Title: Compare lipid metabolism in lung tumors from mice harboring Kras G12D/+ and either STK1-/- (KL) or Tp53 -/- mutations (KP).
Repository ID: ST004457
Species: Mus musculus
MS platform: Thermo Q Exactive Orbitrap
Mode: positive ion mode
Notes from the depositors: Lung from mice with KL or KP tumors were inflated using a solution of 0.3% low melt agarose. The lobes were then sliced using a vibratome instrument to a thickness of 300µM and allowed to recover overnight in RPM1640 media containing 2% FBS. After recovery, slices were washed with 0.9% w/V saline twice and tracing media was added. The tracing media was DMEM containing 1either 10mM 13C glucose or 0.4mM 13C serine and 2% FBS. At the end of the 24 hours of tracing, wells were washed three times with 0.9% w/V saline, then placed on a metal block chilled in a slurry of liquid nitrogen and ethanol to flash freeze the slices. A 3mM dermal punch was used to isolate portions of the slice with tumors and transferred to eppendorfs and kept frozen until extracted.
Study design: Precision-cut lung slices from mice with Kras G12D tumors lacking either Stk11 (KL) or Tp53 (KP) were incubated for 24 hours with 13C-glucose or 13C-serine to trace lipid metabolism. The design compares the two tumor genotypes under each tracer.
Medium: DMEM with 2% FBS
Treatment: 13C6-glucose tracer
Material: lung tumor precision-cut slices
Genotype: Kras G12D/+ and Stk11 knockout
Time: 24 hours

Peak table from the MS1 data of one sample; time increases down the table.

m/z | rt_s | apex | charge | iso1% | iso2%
552.498 | 1024 | 9.2e5 | 1 | 44 | -
805.760 | 1025 | 6.6e6 | 1 | 62 | -
809.773 | 1025 | 4.3e6 | 1 | 53 | 68
813.787 | 1025 | 2.2e6 | - | - | -
723.605 | 1025 | 2.1e6 | 1 | 61 | 20
817.800 | 1025 | 2.0e6 | - | - | -
736.645 | 1025 | 1.6e6 | - | - | -
892.677 | 1025 | 1.5e6 | - | - | -
721.660 | 1025 | 9.9e5 | - | - | -
745.676 | 1025 | 9.3e5 | - | - | -
821.733 | 1025 | 4.1e6 | 1 | 48 | 15
873.696 | 1025 | 3.8e6 | - | - | -
889.809 | 1025 | 2.8e6 | - | - | -
689.606 | 1025 | 2.3e6 | 1 | 28 | -
815.794 | 1025 | 2.2e6 | - | - | -
996.791 | 1025 | 1.4e6 | - | - | -
1009.899 | 1025 | 1.4e6 | - | - | -
803.692 | 1025 | 1.2e6 | 1 | 47 | -
894.825 | 1025 | 1.2e6 | - | - | -
909.732 | 1025 | 1.0e6 | 1 | 69 | -
526.482 | 1025 | 8.3e5 | - | - | -
994.786 | 1027 | 4.0e6 | 1 | 72 | -
802.750 | 1027 | 4.0e6 | - | - | -
888.807 | 1027 | 2.3e6 | - | - | -
893.822 | 1027 | 1.8e6 | - | - | -
998.797 | 1027 | 1.2e6 | - | - | -
819.727 | 1027 | 9.9e5 | - | - | -
893.682 | 1027 | 9.4e5 | - | - | -
886.735 | 1027 | 8.8e5 | - | - | -
884.791 | 1028 | 2.6e6 | - | - | -
895.829 | 1028 | 1.2e6 | - | - | -
737.648 | 1028 | 9.1e5 | - | - | -
886.803 | 1028 | 8.8e5 | - | - | -
889.668 | 1028 | 8.6e5 | - | - | -
901.759 | 1028 | 8.3e5 | 1 | 59 | -
885.732 | 1029 | 8.3e5 | - | - | -
887.804 | 1030 | 1.8e6 | - | - | -
877.769 | 1030 | 7.8e6 | 1 | 75 | -
876.704 | 1030 | 5.9e6 | 1 | 54 | 27
891.819 | 1030 | 2.7e6 | 1 | 55 | -
884.732 | 1030 | 8.3e5 | - | - | -
876.768 | 1031 | 4.9e6 | - | - | -
885.793 | 1031 | 3.4e6 | - | - | -
835.750 | 1031 | 2.5e6 | - | - | -
746.665 | 1032 | 9.1e5 | 1 | 45 | -
910.786 | 1033 | 7.0e6 | 1 | 67 | -
989.919 | 1033 | 1.0e6 | - | - | -
965.699 | 1033 | 8.1e5 | 1 | 68 | -
1024.833 | 1034 | 1.9e6 | 1 | 95 | 33
952.735 | 1034 | 5.2e6 | 1 | 53 | 17
902.720 | 1034 | 4.6e6 | 1 | 57 | 21
968.710 | 1034 | 1.4e6 | 1 | 59 | -
833.742 | 1034 | 1.3e6 | - | - | -
988.910 | 1034 | 8.9e5 | - | - | -
918.695 | 1035 | 1.1e6 | 1 | 73 | 25
789.671 | 1035 | 1.0e6 | 1 | 75 | 38
836.753 | 1035 | 1.0e6 | 1 | 43 | -
949.726 | 1036 | 3.2e6 | 1 | 67 | -
900.713 | 1036 | 1.6e6 | - | - | -
980.776 | 1036 | 1.1e6 | - | - | -
937.805 | 1036 | 1.1e6 | - | - | -
901.779 | 1037 | 1.1e6 | - | - | -
910.766 | 1037 | 9.5e5 | - | - | -
859.749 | 1037 | 1.7e6 | - | - | -
990.924 | 1038 | 9.0e5 | - | - | -
869.789 | 1038 | 9.6e5 | - | - | -
802.688 | 1040 | 2.2e6 | - | - | -
722.666 | 1040 | 9.3e5 | 1 | 57 | -
954.812 | 1040 | 8.9e5 | - | - | -
1429.389 | 1040 | 7.9e5 | 1 | 54 | -
800.682 | 1040 | 9.7e5 | - | - | -
857.742 | 1041 | 8.5e5 | - | - | -
765.671 | 1041 | 2.2e6 | 1 | 51 | 29
997.796 | 1042 | 4.1e6 | - | - | -
799.679 | 1042 | 1.6e6 | - | - | -
929.757 | 1043 | 7.3e6 | 1 | 59 | 21
998.819 | 1043 | 5.9e6 | 1 | 71 | -
984.895 | 1043 | 2.3e6 | - | - | -
1003.852 | 1043 | 1.8e6 | 1 | 57 | -
1424.391 | 1043 | 1.6e6 | 1 | 129 | -
945.733 | 1043 | 1.6e6 | 1 | 71 | -
912.838 | 1043 | 9.1e5 | - | - | -
986.911 | 1043 | 2.7e6 | 1 | 79 | -
856.740 | 1043 | 1.3e6 | - | - | -
963.904 | 1044 | 9.0e5 | - | - | -
839.686 | 1044 | 7.9e5 | 1 | 70 | -
959.778 | 1045 | 7.9e5 | - | - | -
934.822 | 1047 | 3.8e6 | 1 | 70 | 26
1002.848 | 1047 | 2.5e6 | - | - | -
904.823 | 1048 | 5.0e6 | 1 | 25 | -
933.788 | 1048 | 1.3e6 | - | - | -
970.735 | 1048 | 9.6e5 | 1 | 36 | -
961.898 | 1048 | 8.0e5 | - | - | -
953.757 | 1048 | 5.2e6 | 1 | 72 | 29
887.816 | 1049 | 1.0e6 | - | - | -
979.851 | 1049 | 2.8e6 | - | - | -
889.762 | 1049 | 2.0e6 | - | - | -
907.772 | 1049 | 1.6e6 | - | - | -
867.780 | 1049 | 1.6e6 | 1 | 65 | -
875.711 | 1049 | 1.2e6 | - | - | -
898.786 | 1050 | 7.3e6 | - | - | -
985.898 | 1050 | 1.5e6 | - | - | -
969.732 | 1050 | 1.3e6 | - | - | -
908.776 | 1051 | 1.1e6 | 1 | 24 | -
886.813 | 1051 | 4.1e6 | - | - | -
1012.928 | 1051 | 1.9e6 | 1 | 79 | -
876.714 | 1051 | 9.3e5 | - | - | -
960.895 | 1052 | 1.1e6 | - | - | -
890.765 | 1052 | 1.2e6 | - | - | -
913.805 | 1052 | 1.1e6 | - | - | -
862.786 | 1054 | 5.5e6 | 1 | 62 | -
890.816 | 1054 | 3.4e6 | - | - | -
944.710 | 1054 | 1.1e6 | 1 | 45 | -
932.769 | 1054 | 1.0e6 | - | - | -
563.540 | 1054 | 9.8e5 | - | - | -
931.846 | 1055 | 1.6e6 | - | - | -
979.773 | 1055 | 1.5e6 | - | - | -
1649.447 | 1055 | 8.8e5 | - | - | -
959.824 | 1055 | 8.1e5 | 1 | 40 | -
928.736 | 1055 | 4.4e6 | - | - | -
977.827 | 1055 | 1.3e6 | - | - | -
697.669 | 1055 | 1.1e6 | - | - | -
927.732 | 1056 | 8.3e5 | - | - | -
929.738 | 1057 | 1.7e6 | - | - | -
886.768 | 1057 | 1.7e6 | 1 | 38 | -
958.822 | 1057 | 1.2e6 | - | - | -
824.770 | 1057 | 1.1e6 | - | - | -
696.665 | 1057 | 2.2e6 | - | - | -
906.792 | 1057 | 1.2e6 | - | - | -
826.759 | 1057 | 9.4e5 | 1 | 67 | -
1000.830 | 1058 | 2.7e6 | 1 | 82 | -
800.713 | 1058 | 1.3e6 | 1 | 52 | 26
934.792 | 1058 | 1.0e6 | - | - | -
905.791 | 1058 | 8.6e5 | - | - | -
905.757 | 1058 | 3.5e6 | - | - | -
925.727 | 1058 | 3.0e6 | 1 | 66 | -
885.765 | 1058 | 2.9e6 | - | - | -
882.754 | 1058 | 2.3e6 | 1 | 65 | -
935.746 | 1058 | 1.1e6 | 1 | 72 | -
973.787 | 1059 | 8.5e6 | - | - | -
856.776 | 1059 | 3.4e6 | - | - | -
669.637 | 1059 | 7.9e6 | 1 | 26 | -
851.762 | 1059 | 2.4e6 | - | - | -
998.797 | 1059 | 1.4e6 | - | - | -
956.773 | 1059 | 1.1e6 | - | - | -
853.769 | 1060 | 2.0e6 | - | - | -
907.797 | 1060 | 1.0e6 | - | - | -
976.735 | 1060 | 3.2e6 | 1 | 69 | 25
857.780 | 1060 | 3.2e6 | - | - | -
854.772 | 1060 | 2.0e6 | - | - | -
974.793 | 1060 | 1.8e6 | 1 | 26 | 13
1202.335 | 1060 | 1.7e6 | 1 | 116 | -
833.782 | 1060 | 9.8e5 | - | - | -
975.732 | 1060 | 8.8e5 | - | - | -
973.726 | 1061 | 2.6e6 | - | - | -
906.760 | 1061 | 2.4e6 | - | - | -
855.776 | 1061 | 2.1e6 | - | - | -
859.789 | 1061 | 1.3e6 | 1 | 40 | -
831.777 | 1061 | 1.0e6 | - | - | -
900.715 | 1061 | 2.2e6 | 1 | 41 | -
825.694 | 1061 | 9.4e5 | - | - | -
902.720 | 1062 | 2.8e6 | 1 | 50 | 22
852.766 | 1062 | 1.9e6 | - | - | -
1320.238 | 1062 | 1.1e6 | 1 | 52 | -
852.704 | 1062 | 4.0e6 | 1 | 55 | 20
849.694 | 1062 | 3.0e6 | 1 | 62 | -
974.729 | 1062 | 2.1e6 | - | - | -
675.596 | 1062 | 1.0e6 | 1 | 18 | -
828.705 | 1063 | 1.2e6 | - | - | -
992.709 | 1063 | 1.1e6 | - | - | -
918.695 | 1063 | 8.6e5 | 1 | 56 | -
899.710 | 1063 | 3.3e6 | - | - | -
1319.235 | 1063 | 9.7e5 | - | - | -
868.679 | 1064 | 1.0e6 | - | - | -
851.701 | 1064 | 7.9e5 | - | - | -
673.589 | 1064 | 7.7e6 | 1 | 47 | -
915.684 | 1064 | 9.4e5 | - | - | -
1324.190 | 1064 | 8.3e5 | 1 | 81 | -
689.563 | 1068 | 1.1e6 | - | - | -
734.570 | 1072 | 5.8e6 | 1 | 41 | 10
758.570 | 1072 | 2.2e6 | 1 | 41 | -
760.586 | 1072 | 2.1e6 | 1 | 36 | -
782.570 | 1072 | 1.6e6 | 1 | 47 | -
806.570 | 1072 | 1.1e6 | 1 | 50 | 13
737.580 | 1072 | 8.8e5 | 1 | 42 | -
813.685 | 1072 | 1.9e6 | 1 | 49 | -
706.539 | 1072 | 1.6e6 | 1 | 41 | 10
815.702 | 1072 | 1.2e6 | 1 | 49 | 13
733.558 | 1072 | 1.1e6 | - | - | -
812.545 | 1079 | 5.3e6 | 1 | 49 | 14
788.546 | 1079 | 1.8e6 | 1 | 46 | -
836.545 | 1080 | 3.7e6 | 1 | 50 | 24
790.561 | 1080 | 3.7e6 | 1 | 46 | 12
762.530 | 1080 | 1.6e6 | 1 | 44 | -
834.528 | 1080 | 1.1e6 | - | - | -
808.514 | 1080 | 9.2e5 | 1 | 46 | -
784.514 | 1081 | 1.3e6 | 1 | 46 | 11
732.556 | 1086 | 1.9e6 | 1 | 44 | -
706.540 | 1086 | 1.3e6 | 1 | 43 | 9
